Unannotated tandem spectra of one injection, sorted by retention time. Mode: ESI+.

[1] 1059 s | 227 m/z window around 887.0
Ion m/z: 73.047, 371.102, 91.063, 285.010, 299.062, 355.070, 445.121, 225.043, 167.056, 372.102, 223.064, 359.029, 149.045, 446.121, 237.080, 300.062, 373.100, 356.071, 286.010, 855.206, 297.083, 856.209, 447.119, 239.095, 128.954, 857.207, 850.252, 301.059
relative abundance: 100, 82, 70, 65, 62, 48, 42, 36, 34, 28, 22, 20, 18, 17, 17, 16, 15, 15, 15, 15, 12, 12, 11, 10, 10, 10, 10, 9

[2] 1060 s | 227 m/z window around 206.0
Ion m/z: 100.116, 78.999, 55.055, 62.982, 98.988, 107.051, 95.054, 83.093, 91.060, 149.024, 81.077, 65.039, 53.039, 57.070, 79.059, 101.118, 59.049, 111.021, 67.054, 181.086, 149.060, 51.023, 95.090, 105.046, 69.070, 111.044, 93.074, 100.079
relative abundance: 100, 25, 21, 16, 15, 15, 11, 11, 8, 7, 7, 7, 6, 6, 6, 6, 6, 5, 5, 5, 5, 5, 5, 4, 4, 4, 4, 3

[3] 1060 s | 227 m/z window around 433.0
Ion m/z: 55.055, 100.116, 83.093, 73.047, 57.070, 359.029, 69.070, 97.105, 71.086, 81.077, 91.063, 95.090, 67.054, 98.988, 338.342, 109.101, 85.108, 111.117, 135.117, 100.079, 149.024, 149.133, 107.051, 321.315, 303.305, 79.059, 121.101, 210.149
relative abundance: 100, 54, 49, 46, 40, 35, 33, 32, 32, 30, 30, 27, 24, 22, 22, 20, 19, 18, 18, 16, 15, 14, 14, 13, 13, 13, 13, 12

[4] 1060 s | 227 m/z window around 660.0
Ion m/z: 100.116, 182.154, 210.149, 73.047, 83.093, 338.342, 57.070, 55.055, 209.165, 91.063, 69.070, 95.090, 81.077, 237.080, 299.062, 371.102, 111.044, 67.054, 128.071, 107.050, 128.954, 109.101, 225.043, 71.086, 167.056, 553.460, 97.105, 429.089
relative abundance: 100, 52, 35, 30, 26, 24, 24, 23, 21, 19, 18, 17, 17, 14, 13, 13, 12, 12, 12, 11, 11, 10, 10, 9, 9, 8, 8, 8

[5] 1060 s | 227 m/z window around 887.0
Ion m/z: 73.047, 371.102, 91.063, 285.010, 299.062, 355.070, 445.120, 225.043, 167.056, 372.102, 359.029, 223.064, 149.045, 446.121, 300.062, 373.101, 855.206, 356.071, 286.010, 237.080, 856.208, 297.083, 447.119, 850.252, 857.206, 128.954, 239.095, 357.068
relative abundance: 100, 80, 65, 63, 59, 49, 42, 34, 31, 27, 20, 20, 19, 18, 16, 16, 16, 15, 14, 13, 12, 12, 12, 11, 11, 10, 10, 9

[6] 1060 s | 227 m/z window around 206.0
Ion m/z: 100.116, 78.999, 55.055, 62.982, 98.988, 107.051, 83.093, 95.054, 149.024, 59.049, 91.060, 65.039, 101.118, 79.059, 67.054, 81.077, 53.039, 57.070, 181.086, 111.021, 51.023, 149.060, 95.090, 69.070, 105.046, 93.074, 111.044, 100.079
relative abundance: 100, 27, 21, 16, 14, 14, 11, 10, 8, 8, 8, 7, 7, 7, 6, 6, 6, 6, 5, 5, 5, 4, 4, 4, 4, 4, 4, 3

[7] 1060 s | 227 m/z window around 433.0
Ion m/z: 55.055, 83.093, 100.116, 57.070, 69.070, 97.105, 73.047, 81.077, 71.086, 95.090, 359.029, 338.342, 67.054, 111.117, 91.063, 109.101, 135.117, 98.988, 85.108, 321.315, 100.079, 303.305, 149.133, 114.092, 149.024, 121.101, 210.149, 79.059
relative abundance: 100, 48, 48, 40, 36, 34, 33, 29, 29, 28, 26, 25, 23, 22, 22, 21, 19, 18, 17, 16, 16, 14, 14, 13, 13, 13, 12, 12

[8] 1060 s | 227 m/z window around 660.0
Ion m/z: 100.116, 182.154, 338.342, 210.149, 83.093, 55.055, 73.047, 57.070, 69.070, 209.165, 95.090, 81.077, 91.063, 111.044, 128.071, 67.054, 71.086, 339.346, 299.062, 109.101, 107.050, 128.954, 360.324, 237.080, 97.105, 371.102, 225.043, 553.460
relative abundance: 100, 49, 46, 34, 28, 25, 25, 25, 21, 21, 19, 19, 16, 14, 13, 13, 12, 12, 11, 11, 10, 10, 10, 10, 9, 9, 9, 9

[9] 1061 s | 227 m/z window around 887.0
Ion m/z: 73.047, 371.102, 285.010, 299.062, 91.063, 355.070, 445.120, 225.043, 372.102, 167.056, 223.064, 359.029, 149.045, 446.121, 855.206, 356.071, 373.101, 300.062, 286.010, 856.208, 447.119, 237.080, 850.252, 297.083, 857.206, 357.068, 429.089, 287.007
relative abundance: 100, 90, 63, 60, 59, 51, 45, 32, 30, 29, 22, 21, 20, 19, 17, 17, 16, 15, 15, 14, 13, 13, 13, 12, 12, 10, 10, 9

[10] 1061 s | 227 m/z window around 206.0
Ion m/z: 100.116, 78.999, 55.055, 62.982, 107.051, 98.988, 95.054, 83.093, 91.060, 149.024, 79.059, 59.049, 101.118, 65.039, 67.054, 81.077, 57.070, 53.039, 69.070, 95.090, 51.023, 181.086, 111.021, 93.074, 100.079, 105.046, 149.060, 53.003
relative abundance: 100, 28, 21, 16, 15, 14, 11, 10, 9, 8, 8, 7, 7, 7, 6, 6, 6, 6, 5, 5, 5, 5, 5, 4, 4, 4, 4, 3

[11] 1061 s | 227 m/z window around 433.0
Ion m/z: 55.055, 83.093, 57.070, 100.116, 97.105, 69.070, 95.090, 81.077, 71.086, 73.047, 338.342, 111.117, 67.054, 109.101, 135.117, 359.029, 303.305, 91.063, 149.133, 85.108, 98.988, 321.315, 121.101, 100.079, 114.092, 123.117, 79.059, 128.107
relative abundance: 100, 51, 44, 41, 40, 39, 35, 33, 32, 30, 29, 27, 24, 22, 21, 20, 20, 19, 19, 19, 18, 18, 17, 16, 16, 14, 14, 12

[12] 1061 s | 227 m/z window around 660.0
Ion m/z: 100.116, 338.342, 182.154, 210.149, 83.093, 55.055, 57.070, 69.070, 73.047, 81.077, 95.090, 209.165, 339.346, 91.063, 360.324, 67.054, 111.044, 128.071, 71.086, 107.050, 97.105, 128.954, 109.101, 299.062, 93.074, 553.460, 225.043, 139.087
relative abundance: 100, 65, 48, 33, 30, 28, 27, 24, 23, 20, 19, 19, 16, 15, 15, 14, 13, 12, 12, 11, 11, 11, 11, 10, 9, 9, 9, 8

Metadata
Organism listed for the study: Air samples (PM2.5)
Mass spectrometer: Q Exactive HF-X
Preparation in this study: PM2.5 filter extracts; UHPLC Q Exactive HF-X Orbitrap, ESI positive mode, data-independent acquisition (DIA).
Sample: setting: ambient air, Maldives; method: Q Exactive HF-X Orbitrap, ESI positive, DIA; material: PM2.5 air sample
Study: MCOH LC-Orbitrap HRMS ESI+ POC Dataset
Repository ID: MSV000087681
